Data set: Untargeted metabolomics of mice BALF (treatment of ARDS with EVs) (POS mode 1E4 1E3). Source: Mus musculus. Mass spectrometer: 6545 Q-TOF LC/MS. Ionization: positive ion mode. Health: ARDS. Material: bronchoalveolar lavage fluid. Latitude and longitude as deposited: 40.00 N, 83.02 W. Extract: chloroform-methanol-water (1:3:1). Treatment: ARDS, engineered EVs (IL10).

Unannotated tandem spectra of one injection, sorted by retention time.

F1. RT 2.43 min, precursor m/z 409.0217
x <- c(213.034, 215.015, 217.020, 229.028, 273.020, 275.036, 301.014, 319.018, 344.998, 372.999)
int <- c(65, 94, 100, 84, 72, 86, 65, 68, 56, 58)

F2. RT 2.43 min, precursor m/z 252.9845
x <- c(78.947, 96.994, 118.908, 123.053, 124.038, 124.056, 148.947, 206.981, 207.989, 217.027)
int <- c(19, 33, 13, 33, 18, 20, 11, 100, 10, 10)

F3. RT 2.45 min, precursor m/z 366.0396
x <- c(103.014, 130.050, 132.987, 146.999, 176.978, 190.993, 204.060, 236.999, 262.022, 274.037)
int <- c(11, 4, 52, 4, 8, 5, 3, 100, 5, 4)

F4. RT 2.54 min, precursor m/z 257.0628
x <- c(66.043, 112.070, 146.022, 167.997, 174.874, 185.091, 197.040, 210.904, 238.923, 257.066)
int <- c(19, 87, 24, 100, 62, 59, 97, 74, 56, 56)

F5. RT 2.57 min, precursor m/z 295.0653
x <- c(84.043, 85.025, 124.989, 132.986, 149.936, 154.970, 159.027, 186.988, 204.887, 244.866)
int <- c(12, 6, 12, 6, 6, 32, 100, 6, 7, 5)

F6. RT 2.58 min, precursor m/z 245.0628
x <- c(84.040, 88.036, 103.036, 106.955, 136.933, 143.020, 155.001, 194.088, 208.922, 245.062)
int <- c(59, 68, 81, 98, 100, 43, 58, 55, 69, 95)

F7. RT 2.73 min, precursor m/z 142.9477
x <- c(55.931, 58.941, 68.963, 71.007, 73.024, 94.983, 98.055, 110.979, 114.966, 124.938)
int <- c(59, 30, 48, 41, 17, 19, 40, 100, 44, 87)

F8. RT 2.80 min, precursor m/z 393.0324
x <- c(204.061, 275.004, 342.896, 346.958, 356.870, 356.906, 357.010, 374.851, 375.076, 393.030)
int <- c(10, 27, 7, 8, 10, 11, 8, 11, 9, 100)

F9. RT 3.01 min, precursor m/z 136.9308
x <- c(90.958, 101.008, 108.915, 118.917, 118.977, 136.931)
int <- c(1, 4, 6, 4, 6, 100)

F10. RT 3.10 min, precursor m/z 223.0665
x <- c(56.965, 62.981, 118.976, 158.980, 178.927, 190.873, 190.943, 191.016, 204.914, 223.068)
int <- c(3, 1, 1, 5, 2, 10, 12, 3, 8, 100)

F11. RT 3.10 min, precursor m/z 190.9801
x <- c(84.965, 122.950, 124.924, 124.959, 128.942, 129.959, 136.932, 140.924, 172.933, 184.940)
int <- c(49, 60, 47, 54, 66, 79, 100, 53, 60, 46)

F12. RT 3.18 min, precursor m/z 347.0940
x <- c(84.041, 173.037, 184.096, 215.051, 254.062, 278.893, 300.928, 301.091, 329.049, 347.091)
int <- c(12, 8, 14, 84, 15, 20, 7, 10, 8, 100)

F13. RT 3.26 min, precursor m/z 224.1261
x <- c(89.058, 107.071, 156.954, 164.103, 167.018, 178.123, 191.911, 196.922, 206.114, 224.126)
int <- c(4, 4, 9, 5, 10, 17, 10, 7, 22, 100)

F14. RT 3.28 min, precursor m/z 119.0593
x <- c(57.018, 60.076, 68.982, 84.959, 86.990, 90.902, 91.052, 92.047, 101.007, 119.060)
int <- c(4, 7, 63, 4, 3, 8, 5, 7, 4, 100)

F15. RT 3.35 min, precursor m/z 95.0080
x <- c(62.981, 76.927, 76.963, 76.994, 84.959, 92.993, 95.008)
int <- c(15, 7, 15, 2, 4, 4, 100)

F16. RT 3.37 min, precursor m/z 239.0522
x <- c(72.080, 84.958, 118.023, 182.935, 184.920, 191.026, 220.916, 220.934, 220.978, 239.053)
int <- c(67, 71, 65, 65, 54, 79, 53, 80, 92, 100)

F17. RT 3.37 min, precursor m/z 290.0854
x <- c(88.965, 149.057, 169.016, 170.999, 171.998, 178.055, 191.087, 192.064, 204.105, 218.096)
int <- c(86, 72, 55, 100, 55, 94, 77, 60, 61, 66)

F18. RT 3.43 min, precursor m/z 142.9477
x <- c(75.002, 92.976, 106.998, 115.927, 118.015, 124.936, 124.966, 124.996, 126.917, 142.947)
int <- c(10, 5, 4, 9, 10, 8, 8, 7, 4, 100)

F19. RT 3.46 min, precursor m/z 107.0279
x <- c(60.985, 74.932, 77.016, 87.939, 88.951, 88.990, 89.017, 93.010, 97.955, 107.028)
int <- c(7, 7, 21, 5, 6, 7, 19, 7, 8, 100)

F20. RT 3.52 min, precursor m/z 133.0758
x <- c(56.941, 68.982, 86.952, 88.968, 92.989, 101.008, 133.075)
int <- c(2, 4, 5, 22, 3, 100, 74)

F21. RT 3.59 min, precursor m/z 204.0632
x <- c(60.079, 81.033, 168.978, 171.963, 171.988, 185.132, 186.001, 186.027, 196.938, 204.065)
int <- c(8, 26, 2, 5, 3, 2, 3, 3, 8, 100)

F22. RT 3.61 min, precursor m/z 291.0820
x <- c(84.954, 139.026, 159.027, 170.998, 175.058, 183.046, 222.920, 228.058, 240.877, 240.952)
int <- c(3, 8, 100, 11, 7, 4, 11, 5, 5, 4)

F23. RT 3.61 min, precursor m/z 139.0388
x <- c(56.964, 62.933, 74.932, 75.000, 88.952, 89.017, 94.027, 95.036, 121.036, 122.048)
int <- c(9, 7, 14, 14, 18, 22, 100, 90, 11, 38)

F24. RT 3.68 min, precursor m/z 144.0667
x <- c(78.922, 84.960, 87.922, 108.030, 108.954, 109.952, 113.022, 129.060, 134.886, 144.068)
int <- c(4, 15, 3, 5, 6, 1, 1, 1, 1, 100)

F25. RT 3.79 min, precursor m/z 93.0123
x <- c(61.092, 74.929, 75.002, 90.995, 93.012)
int <- c(1, 4, 12, 1, 100)

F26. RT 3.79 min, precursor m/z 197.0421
x <- c(80.946, 84.959, 92.000, 98.984, 128.930, 135.059, 146.958, 151.165, 152.128, 179.081)
int <- c(29, 54, 28, 100, 58, 25, 48, 43, 25, 58)

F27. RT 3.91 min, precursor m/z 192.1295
x <- c(72.079, 81.032, 81.949, 84.042, 87.042, 105.069, 121.064, 133.052, 133.063, 162.050)
int <- c(22, 64, 17, 17, 23, 16, 100, 15, 20, 19)

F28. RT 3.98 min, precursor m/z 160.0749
x <- c(82.036, 84.960, 103.954, 114.008, 114.052, 116.973, 127.954, 141.936, 154.948, 160.075)
int <- c(7, 6, 5, 4, 2, 3, 13, 2, 2, 100)

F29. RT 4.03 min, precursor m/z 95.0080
x <- c(62.979, 63.046, 64.995, 67.054, 68.999, 74.998, 76.997, 92.992, 95.008)
int <- c(7, 8, 7, 4, 8, 6, 12, 10, 100)

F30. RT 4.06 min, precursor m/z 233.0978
x <- c(81.032, 91.997, 118.920, 123.013, 136.930, 140.912, 196.895, 196.984, 215.089, 233.099)
int <- c(32, 18, 16, 20, 71, 17, 18, 23, 45, 100)

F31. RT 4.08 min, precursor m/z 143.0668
x <- c(74.929, 78.923, 87.042, 92.901, 92.952, 106.956, 111.011, 124.937, 124.991, 143.067)
int <- c(7, 11, 6, 10, 7, 7, 9, 6, 11, 100)

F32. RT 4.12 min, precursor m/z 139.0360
x <- c(53.039, 74.929, 77.017, 77.046, 80.947, 84.959, 88.950, 90.996, 95.017, 109.078)
int <- c(79, 100, 67, 2, 51, 13, 67, 21, 18, 3)

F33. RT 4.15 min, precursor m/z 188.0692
x <- c(56.048, 68.981, 85.026, 110.060, 113.059, 124.072, 140.019, 152.901, 160.073, 188.069)
int <- c(19, 16, 21, 18, 15, 20, 22, 20, 28, 100)

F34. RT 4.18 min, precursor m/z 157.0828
x <- c(67.053, 74.931, 83.950, 84.957, 90.992, 92.899, 92.978, 98.986, 111.042, 112.076)
int <- c(31, 57, 22, 30, 29, 100, 37, 25, 23, 71)

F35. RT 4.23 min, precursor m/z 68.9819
x <- c(58.449)
int <- c(100)

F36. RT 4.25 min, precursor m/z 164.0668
x <- c(85.944, 86.957, 101.941, 117.971, 131.949, 131.969, 132.899, 133.965, 154.998, 164.067)
int <- c(7, 2, 6, 5, 18, 3, 2, 11, 4, 100)

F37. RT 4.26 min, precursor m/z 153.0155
x <- c(57.068, 84.960, 87.942, 88.907, 88.953, 96.042, 104.957, 120.950, 122.969, 134.984)
int <- c(63, 45, 77, 45, 65, 60, 81, 45, 100, 67)

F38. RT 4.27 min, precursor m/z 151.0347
x <- c(81.030, 114.996, 118.986, 123.013, 132.898, 132.957, 133.024, 148.075, 151.035)
int <- c(8, 5, 16, 6, 5, 15, 55, 2, 100)

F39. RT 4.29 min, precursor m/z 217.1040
x <- c(84.043, 112.967, 167.023, 168.980, 184.932, 185.004, 185.040, 198.903, 198.983, 217.104)
int <- c(2, 4, 4, 2, 5, 10, 5, 3, 7, 100)

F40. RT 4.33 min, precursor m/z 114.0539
x <- c(57.972, 84.960, 85.941, 86.960, 98.003, 110.897, 114.055)
int <- c(1, 9, 8, 4, 2, 1, 100)

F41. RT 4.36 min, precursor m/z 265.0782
x <- c(124.073, 125.023, 136.931, 149.031, 160.029, 188.930, 196.897, 220.131, 233.003, 247.037)
int <- c(46, 71, 48, 92, 51, 48, 49, 59, 53, 100)

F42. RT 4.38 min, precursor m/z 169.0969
x <- c(84.959, 95.086, 133.033, 136.930, 137.020, 138.978, 140.999, 151.034, 152.939, 169.096)
int <- c(8, 4, 7, 65, 18, 4, 5, 42, 4, 100)

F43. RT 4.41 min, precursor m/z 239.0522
x <- c(84.042, 84.959, 124.904, 125.025, 160.941, 176.904, 176.979, 188.821, 193.096, 216.098)
int <- c(61, 54, 100, 66, 76, 45, 51, 39, 53, 49)

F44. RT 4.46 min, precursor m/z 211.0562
x <- c(80.947, 84.960, 102.943, 128.946, 134.909, 134.941, 147.003, 149.105, 174.952, 178.969)
int <- c(21, 100, 27, 15, 36, 28, 23, 28, 22, 37)

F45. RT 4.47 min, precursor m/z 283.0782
x <- c(114.094, 132.982, 136.930, 193.068, 210.853, 218.935, 226.895, 246.934, 251.022, 283.078)
int <- c(11, 13, 17, 15, 11, 10, 15, 12, 11, 100)

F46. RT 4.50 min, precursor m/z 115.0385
x <- c(58.951, 58.970, 68.983, 70.064)
int <- c(25, 16, 100, 28)

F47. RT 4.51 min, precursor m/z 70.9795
x <- c(70.980, 71.049, 71.081, 71.093)
int <- c(17, 100, 2, 2)

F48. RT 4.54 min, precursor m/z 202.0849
x <- c(80.949, 88.003, 113.972, 138.052, 152.979, 159.067, 162.916, 184.113, 187.100, 202.085)
int <- c(14, 14, 13, 24, 17, 19, 17, 14, 14, 100)

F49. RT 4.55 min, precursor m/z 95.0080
x <- c(76.927, 76.962, 76.995, 92.992, 95.008)
int <- c(1, 4, 9, 7, 100)

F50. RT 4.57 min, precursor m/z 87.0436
x <- c(58.953, 64.994, 68.981, 69.012, 87.043)
int <- c(28, 5, 100, 2, 80)

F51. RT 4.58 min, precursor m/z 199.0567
x <- c(71.048, 120.953, 134.942, 138.963, 148.951, 150.964, 152.904, 154.918, 166.957, 180.973)
int <- c(53, 100, 28, 35, 29, 62, 41, 42, 75, 43)

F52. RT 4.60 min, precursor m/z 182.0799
x <- c(103.007, 116.984, 145.914, 149.999, 150.035, 154.907, 164.031, 164.056, 165.049, 182.078)
int <- c(6, 8, 5, 2, 2, 10, 6, 3, 4, 100)

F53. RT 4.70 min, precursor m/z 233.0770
x <- c(81.033, 85.022, 100.990, 130.045, 136.930, 145.017, 182.877, 196.863, 196.985, 201.005)
int <- c(12, 17, 19, 18, 16, 100, 13, 20, 11, 18)

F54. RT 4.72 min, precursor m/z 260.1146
x <- c(130.061, 149.096, 172.883, 214.069, 228.013, 228.058, 234.888, 242.033, 243.908, 260.115)
int <- c(7, 5, 9, 5, 8, 6, 7, 4, 6, 100)

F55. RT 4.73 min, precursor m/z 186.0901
x <- c(112.115, 136.935, 137.981, 157.916, 159.021, 168.003, 168.951, 186.091)
int <- c(1, 4, 3, 1, 3, 2, 3, 100)

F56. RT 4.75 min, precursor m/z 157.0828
x <- c(58.062, 79.937, 82.004, 92.903, 96.077, 98.975, 103.007, 112.982, 124.926, 157.081)
int <- c(39, 79, 24, 29, 60, 22, 61, 41, 92, 100)

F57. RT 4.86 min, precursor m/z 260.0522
x <- c(122.059, 131.074, 144.083, 220.948, 226.885, 227.874, 241.924, 241.980, 251.053, 260.053)
int <- c(7, 8, 10, 11, 4, 10, 8, 5, 5, 100)

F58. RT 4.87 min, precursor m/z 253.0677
x <- c(193.041, 193.058, 216.853, 220.889, 220.936, 224.934, 234.900, 234.926, 234.971, 253.068)
int <- c(2, 3, 2, 2, 5, 2, 3, 3, 3, 100)

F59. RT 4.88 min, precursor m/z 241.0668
x <- c(136.918, 161.914, 181.045, 208.793, 208.881, 208.910, 208.943, 212.989, 223.003, 241.067)
int <- c(6, 5, 4, 6, 4, 4, 9, 6, 5, 100)

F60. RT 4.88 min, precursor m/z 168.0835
x <- c(56.962, 84.959, 87.045, 118.013, 119.007, 125.039, 136.021, 136.929, 149.960, 168.083)
int <- c(8, 16, 16, 13, 16, 39, 11, 12, 9, 100)

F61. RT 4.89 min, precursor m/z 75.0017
x <- c(65.976, 75.001)
int <- c(7, 100)

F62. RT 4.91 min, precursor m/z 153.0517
x <- c(84.959, 88.953, 93.011, 94.064, 102.944, 104.950, 105.009, 120.952, 122.969, 138.112)
int <- c(17, 33, 33, 11, 13, 12, 8, 22, 100, 10)

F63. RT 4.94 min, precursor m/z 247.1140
x <- c(98.976, 137.023, 140.917, 178.972, 196.986, 201.008, 210.933, 215.088, 241.048, 247.112)
int <- c(6, 6, 9, 9, 12, 6, 8, 100, 6, 31)

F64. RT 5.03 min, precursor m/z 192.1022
x <- c(106.062, 127.953, 135.090, 145.974, 147.067, 159.979, 173.984, 174.055, 175.896, 192.101)
int <- c(12, 10, 6, 9, 8, 12, 9, 9, 10, 100)

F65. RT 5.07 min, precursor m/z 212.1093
x <- c(95.011, 125.040, 140.068, 147.964, 152.068, 162.899, 176.029, 179.960, 182.890, 212.110)
int <- c(11, 23, 25, 10, 5, 10, 2, 16, 3, 100)

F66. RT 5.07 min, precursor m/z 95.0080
x <- c(62.989, 75.001, 76.926, 76.998, 92.991, 95.011)
int <- c(4, 3, 4, 11, 12, 100)

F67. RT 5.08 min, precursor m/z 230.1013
x <- c(82.032, 122.062, 166.014, 197.907, 197.971, 198.043, 202.934, 221.034, 228.114, 230.100)
int <- c(2, 4, 6, 3, 9, 6, 2, 13, 1, 100)

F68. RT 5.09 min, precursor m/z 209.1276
x <- c(114.091, 125.131, 128.967, 130.962, 131.907, 164.913, 191.012, 194.974, 199.929, 209.128)
int <- c(7, 5, 5, 7, 11, 6, 7, 6, 6, 100)

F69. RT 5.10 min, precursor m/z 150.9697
x <- c(73.002, 86.957, 88.966, 88.997, 103.014, 106.980, 119.009, 123.055, 123.080, 133.022)
int <- c(11, 13, 10, 10, 100, 70, 17, 10, 9, 32)

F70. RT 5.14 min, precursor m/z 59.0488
x <- c(58.953, 58.969, 59.007, 59.028, 59.049, 59.070)
int <- c(6, 10, 17, 18, 100, 10)

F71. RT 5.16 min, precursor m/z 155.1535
x <- c(62.981, 73.075, 76.997, 90.902, 90.978, 92.994, 95.008, 122.927, 136.927, 155.153)
int <- c(11, 89, 22, 34, 15, 35, 88, 21, 14, 100)

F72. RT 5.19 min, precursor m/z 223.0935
x <- c(82.011, 84.959, 115.034, 116.982, 119.001, 121.028, 172.927, 177.036, 192.918, 223.096)
int <- c(46, 37, 39, 49, 100, 60, 36, 37, 44, 87)

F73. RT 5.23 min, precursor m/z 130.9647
x <- c(84.959, 86.970, 98.945, 98.985, 102.996, 114.969, 130.964)
int <- c(100, 3, 4, 7, 5, 6, 23)

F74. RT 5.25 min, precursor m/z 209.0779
x <- c(70.979, 96.995, 112.992, 125.056, 150.969, 164.028, 171.028, 172.935, 173.018, 209.082)
int <- c(100, 45, 58, 59, 64, 89, 69, 95, 58, 99)

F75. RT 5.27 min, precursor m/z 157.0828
x <- c(70.987, 92.948, 93.969, 97.027, 97.063, 98.973, 138.916, 138.939, 157.083)
int <- c(20, 28, 41, 94, 26, 16, 76, 7, 100)

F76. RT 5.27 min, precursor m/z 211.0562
x <- c(56.962, 67.016, 125.069, 128.941, 136.903, 151.940, 152.977, 165.086, 178.957, 181.019)
int <- c(31, 47, 33, 37, 72, 100, 58, 30, 29, 50)

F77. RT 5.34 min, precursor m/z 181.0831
x <- c(75.001, 84.960, 93.012, 112.032, 116.977, 121.007, 123.039, 130.924, 134.940, 181.081)
int <- c(18, 100, 42, 29, 37, 21, 36, 35, 88, 31)

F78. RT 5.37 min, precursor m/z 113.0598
x <- c(57.068, 64.984, 67.053, 68.981, 75.004, 82.960, 84.958, 92.992, 96.992, 110.989)
int <- c(15, 12, 40, 13, 13, 17, 100, 33, 15, 17)

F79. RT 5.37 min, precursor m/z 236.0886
x <- c(177.054, 185.992, 186.040, 189.942, 203.955, 204.005, 204.023, 219.991, 227.036, 236.089)
int <- c(3, 5, 6, 3, 5, 5, 6, 3, 2, 100)

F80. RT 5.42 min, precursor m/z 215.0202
x <- c(83.084, 84.957, 88.013, 136.931, 140.916, 145.060, 151.006, 164.959, 169.017, 178.974)
int <- c(15, 11, 12, 100, 16, 41, 15, 11, 34, 11)

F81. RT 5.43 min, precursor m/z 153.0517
x <- c(60.958, 88.950, 90.992, 93.011, 102.996, 104.957, 105.007, 122.968, 134.940, 148.960)
int <- c(31, 73, 49, 47, 33, 45, 35, 100, 40, 60)

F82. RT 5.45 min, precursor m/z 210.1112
x <- c(155.000, 159.978, 160.971, 175.914, 191.946, 191.995, 192.101, 193.934, 194.000, 210.111)
int <- c(3, 5, 3, 4, 7, 3, 3, 8, 4, 100)

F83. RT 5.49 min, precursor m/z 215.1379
x <- c(82.979, 98.974, 117.050, 136.930, 136.987, 155.000, 169.079, 182.936, 197.012, 215.138)
int <- c(6, 18, 8, 10, 7, 7, 8, 37, 6, 100)

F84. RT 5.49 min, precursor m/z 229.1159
x <- c(116.067, 118.087, 169.048, 177.038, 183.109, 196.887, 196.906, 211.053, 211.103, 229.118)
int <- c(4, 9, 2, 8, 13, 8, 3, 4, 3, 100)

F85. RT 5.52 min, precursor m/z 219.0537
x <- c(84.959, 84.996, 129.021, 136.930, 140.946, 141.006, 149.037, 168.989, 173.048, 177.032)
int <- c(13, 42, 100, 12, 9, 9, 9, 8, 28, 23)

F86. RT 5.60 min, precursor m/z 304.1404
x <- c(110.064, 169.014, 243.055, 259.027, 271.911, 278.886, 286.005, 286.126, 286.879, 304.142)
int <- c(2, 3, 3, 2, 2, 5, 4, 2, 3, 100)

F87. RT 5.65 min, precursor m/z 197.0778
x <- c(84.960, 88.953, 128.960, 128.982, 136.931, 146.958, 147.040, 148.964, 163.041, 164.971)
int <- c(42, 47, 45, 39, 77, 100, 44, 42, 43, 68)

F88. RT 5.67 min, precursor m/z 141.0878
x <- c(54.985, 76.927, 78.965, 79.014, 90.979, 92.942, 96.927, 96.997, 122.916, 136.971)
int <- c(20, 94, 50, 100, 38, 15, 19, 14, 33, 15)

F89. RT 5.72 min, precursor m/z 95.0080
x <- c(60.984, 62.979, 64.999, 68.994, 76.927, 76.997, 92.989, 95.008)
int <- c(4, 6, 4, 4, 3, 10, 7, 100)

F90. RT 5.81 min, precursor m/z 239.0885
x <- c(84.957, 125.022, 130.983, 160.936, 162.908, 171.056, 187.901, 189.010, 221.053, 239.088)
int <- c(39, 34, 23, 34, 33, 28, 21, 24, 35, 100)

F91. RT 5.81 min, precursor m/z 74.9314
x <- c(58.995, 65.977, 74.930)
int <- c(5, 13, 100)

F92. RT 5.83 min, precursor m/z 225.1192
x <- c(86.092, 178.986, 179.067, 181.067, 189.091, 191.908, 192.940, 197.130, 217.970, 225.116)
int <- c(4, 4, 5, 4, 4, 5, 38, 7, 15, 100)

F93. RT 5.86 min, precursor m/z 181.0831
x <- c(56.963, 84.959, 116.986, 130.967, 136.930, 149.004, 162.937, 162.990, 163.013, 163.086)
int <- c(10, 44, 76, 33, 9, 100, 28, 12, 16, 20)

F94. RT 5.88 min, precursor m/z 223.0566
x <- c(167.024, 172.896, 179.892, 190.885, 190.943, 190.989, 204.915, 204.992, 205.079, 223.056)
int <- c(4, 6, 15, 9, 10, 8, 5, 7, 4, 100)

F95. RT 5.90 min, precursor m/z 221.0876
x <- c(156.024, 170.914, 185.005, 185.928, 188.914, 189.004, 196.006, 202.960, 203.061, 221.086)
int <- c(4, 6, 11, 8, 12, 9, 7, 7, 12, 100)

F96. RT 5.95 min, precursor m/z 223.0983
x <- c(60.077, 162.984, 176.969, 176.989, 190.942, 190.974, 191.948, 204.972, 205.020, 223.098)
int <- c(8, 5, 9, 9, 26, 4, 4, 8, 9, 100)

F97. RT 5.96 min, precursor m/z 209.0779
x <- c(84.958, 111.002, 121.063, 136.932, 164.985, 170.938, 176.956, 190.936, 191.075, 209.076)
int <- c(31, 24, 22, 38, 20, 33, 27, 29, 21, 100)

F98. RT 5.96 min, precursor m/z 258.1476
x <- c(114.115, 157.089, 157.114, 211.963, 213.077, 239.923, 239.954, 258.148)
int <- c(2, 5, 1, 1, 3, 5, 1, 100)

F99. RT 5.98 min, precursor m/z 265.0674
x <- c(81.032, 101.006, 144.981, 151.004, 169.052, 193.080, 199.923, 211.056, 215.940, 265.065)
int <- c(27, 28, 30, 35, 27, 36, 50, 29, 33, 100)

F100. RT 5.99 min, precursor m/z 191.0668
x <- c(70.064, 82.995, 84.959, 86.954, 112.988, 128.943, 140.954, 154.968, 172.931, 191.070)
int <- c(56, 37, 100, 51, 53, 39, 44, 51, 45, 70)
